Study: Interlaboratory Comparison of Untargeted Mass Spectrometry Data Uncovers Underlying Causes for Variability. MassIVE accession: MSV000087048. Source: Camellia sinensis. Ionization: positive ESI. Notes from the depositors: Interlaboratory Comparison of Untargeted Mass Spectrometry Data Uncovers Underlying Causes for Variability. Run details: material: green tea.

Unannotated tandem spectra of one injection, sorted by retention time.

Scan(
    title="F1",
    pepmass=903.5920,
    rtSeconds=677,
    Mz=[515.244, 575.265, 576.268, 577.271, 607.251, 625.263, 661.302, 662.303, 869.557, 870.556, 871.548, 885.551, 886.555, 887.563],
    RelativeIntensity=[851, 10000, 3908, 830, 694, 1782, 7233, 3270, 2094, 1523, 954, 1897, 1959, 980]
)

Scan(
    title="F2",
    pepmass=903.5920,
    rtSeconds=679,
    Mz=[575.266, 576.268, 625.265, 626.271, 660.296, 661.303, 662.305, 663.307, 869.557, 870.564, 871.548, 885.552, 886.555, 887.560],
    RelativeIntensity=[10000, 4170, 1911, 834, 878, 7433, 3675, 811, 2052, 1242, 1048, 1958, 1985, 985]
)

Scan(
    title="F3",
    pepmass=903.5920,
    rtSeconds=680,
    Mz=[515.245, 575.265, 576.268, 625.264, 626.265, 661.301, 662.303, 663.305, 869.556, 870.558, 871.553, 885.548, 886.556, 887.557],
    RelativeIntensity=[967, 10000, 4283, 2091, 976, 8023, 3331, 897, 1990, 1538, 964, 2169, 2715, 1168]
)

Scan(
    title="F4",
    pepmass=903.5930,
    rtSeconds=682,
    Mz=[515.245, 575.265, 576.269, 607.254, 625.265, 626.271, 661.301, 662.306, 869.552, 870.557, 871.549, 885.551, 886.556, 887.561],
    RelativeIntensity=[977, 10000, 3978, 1003, 2303, 1015, 7502, 3349, 1971, 1487, 1151, 2253, 2542, 997]
)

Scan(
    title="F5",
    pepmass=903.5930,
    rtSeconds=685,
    Mz=[575.266, 576.269, 606.240, 606.286, 625.263, 626.264, 661.303, 662.306, 869.557, 870.557, 871.548, 885.550, 886.557, 887.559],
    RelativeIntensity=[10000, 3732, 1282, 1493, 4396, 1659, 7678, 3467, 2235, 1814, 1413, 3223, 3612, 1355]
)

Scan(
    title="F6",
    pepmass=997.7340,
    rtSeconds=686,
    Mz=[997.611, 997.700, 997.794],
    RelativeIntensity=[104, 10000, 281]
)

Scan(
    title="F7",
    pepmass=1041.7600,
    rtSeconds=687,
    Mz=[1041.625, 1041.726, 1041.825],
    RelativeIntensity=[137, 10000, 273]
)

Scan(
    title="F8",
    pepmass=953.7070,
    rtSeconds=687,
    Mz=[953.581, 953.673, 953.766],
    RelativeIntensity=[93, 10000, 310]
)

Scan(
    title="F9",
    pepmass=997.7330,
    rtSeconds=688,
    Mz=[997.604, 997.700, 997.800],
    RelativeIntensity=[68, 10000, 236]
)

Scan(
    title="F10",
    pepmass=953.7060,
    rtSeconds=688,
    Mz=[953.580, 953.674, 953.770],
    RelativeIntensity=[74, 10000, 241]
)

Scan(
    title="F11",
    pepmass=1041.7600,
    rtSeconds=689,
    Mz=[955.678, 956.681],
    RelativeIntensity=[10000, 4116]
)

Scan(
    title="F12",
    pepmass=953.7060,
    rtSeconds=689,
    Mz=[953.496, 953.578, 953.674, 953.774, 954.091],
    RelativeIntensity=[56, 63, 10000, 179, 52]
)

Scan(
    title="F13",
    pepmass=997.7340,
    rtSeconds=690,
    Mz=[997.604, 997.701, 997.797],
    RelativeIntensity=[121, 10000, 269]
)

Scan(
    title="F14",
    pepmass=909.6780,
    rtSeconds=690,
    Mz=[909.544, 909.647, 909.743],
    RelativeIntensity=[135, 10000, 245]
)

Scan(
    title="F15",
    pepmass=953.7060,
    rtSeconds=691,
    Mz=[953.503, 953.578, 953.674, 953.773],
    RelativeIntensity=[73, 52, 10000, 205]
)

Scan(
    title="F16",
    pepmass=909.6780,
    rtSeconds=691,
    Mz=[909.540, 909.647, 909.746, 910.055],
    RelativeIntensity=[93, 10000, 157, 84]
)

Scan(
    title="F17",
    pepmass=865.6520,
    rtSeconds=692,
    Mz=[865.517, 865.622, 865.715],
    RelativeIntensity=[102, 10000, 232]
)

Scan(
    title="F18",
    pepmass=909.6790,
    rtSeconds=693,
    Mz=[909.541, 909.647, 909.745, 910.055],
    RelativeIntensity=[89, 10000, 172, 78]
)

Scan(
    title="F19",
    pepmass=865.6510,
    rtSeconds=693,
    Mz=[865.519, 865.621, 865.717, 866.020],
    RelativeIntensity=[83, 10000, 181, 66]
)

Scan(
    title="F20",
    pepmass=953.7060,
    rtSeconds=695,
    Mz=[107.965, 139.917, 226.952, 811.363, 857.472, 859.513, 871.453, 873.479, 874.484, 907.414, 908.423, 909.427, 910.416, 911.431],
    RelativeIntensity=[2403, 2498, 1695, 1566, 2018, 3379, 4132, 6285, 1603, 1928, 1631, 10000, 5894, 8508]
)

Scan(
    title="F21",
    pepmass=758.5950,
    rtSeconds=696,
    Mz=[184.074, 184.113, 185.077],
    RelativeIntensity=[10000, 202, 589]
)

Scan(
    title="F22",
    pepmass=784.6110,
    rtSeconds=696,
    Mz=[184.074, 185.077],
    RelativeIntensity=[10000, 711]
)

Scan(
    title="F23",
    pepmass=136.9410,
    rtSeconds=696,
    Mz=[80.974, 98.962, 98.985],
    RelativeIntensity=[1897, 3276, 10000]
)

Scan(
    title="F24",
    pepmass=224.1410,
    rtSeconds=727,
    Mz=[79.055, 91.055, 93.070, 97.969, 101.948, 119.053, 121.066, 141.960, 153.913, 165.055, 165.913, 166.057, 167.912, 168.950],
    RelativeIntensity=[902, 554, 2658, 1256, 467, 451, 2803, 1278, 536, 10000, 568, 759, 1269, 578]
)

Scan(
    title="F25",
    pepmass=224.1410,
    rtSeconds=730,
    Mz=[60.081, 79.055, 93.070, 97.969, 119.048, 121.065, 141.960, 153.912, 165.056, 166.059, 167.912, 168.948, 169.905, 185.902],
    RelativeIntensity=[415, 455, 2947, 1367, 447, 2853, 577, 382, 10000, 1033, 1209, 573, 347, 798]
)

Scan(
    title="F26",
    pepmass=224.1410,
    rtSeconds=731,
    Mz=[79.055, 91.055, 93.069, 97.970, 119.050, 121.065, 141.960, 165.055, 165.911, 166.059, 167.913, 168.946, 169.906, 185.900],
    RelativeIntensity=[547, 313, 3676, 823, 560, 3371, 511, 10000, 454, 1233, 979, 541, 525, 408]
)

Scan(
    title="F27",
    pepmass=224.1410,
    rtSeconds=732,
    Mz=[58.064, 79.054, 93.071, 97.969, 121.065, 122.069, 141.960, 153.910, 165.055, 165.910, 166.059, 167.913, 168.948, 169.908],
    RelativeIntensity=[392, 1080, 3349, 898, 2824, 390, 523, 483, 10000, 391, 555, 1189, 569, 501]
)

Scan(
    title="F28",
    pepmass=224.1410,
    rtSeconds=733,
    Mz=[58.066, 79.054, 93.071, 97.970, 101.951, 121.065, 141.958, 149.906, 165.055, 165.913, 166.062, 167.912, 168.948, 169.904],
    RelativeIntensity=[333, 708, 2423, 813, 504, 2344, 680, 356, 10000, 430, 1140, 1152, 495, 395]
)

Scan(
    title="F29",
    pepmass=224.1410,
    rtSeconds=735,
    Mz=[79.055, 91.056, 93.070, 94.074, 97.970, 119.052, 121.066, 141.958, 153.911, 165.055, 166.059, 167.912, 168.951, 169.909],
    RelativeIntensity=[578, 340, 3007, 358, 926, 408, 3418, 811, 589, 10000, 1105, 1204, 365, 365]
)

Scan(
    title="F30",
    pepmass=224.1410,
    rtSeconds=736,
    Mz=[58.065, 79.054, 93.070, 97.968, 119.049, 121.065, 141.959, 153.910, 165.055, 165.913, 166.058, 167.912, 168.947, 185.900],
    RelativeIntensity=[369, 919, 3424, 946, 362, 3291, 461, 407, 10000, 471, 902, 1175, 340, 316]
)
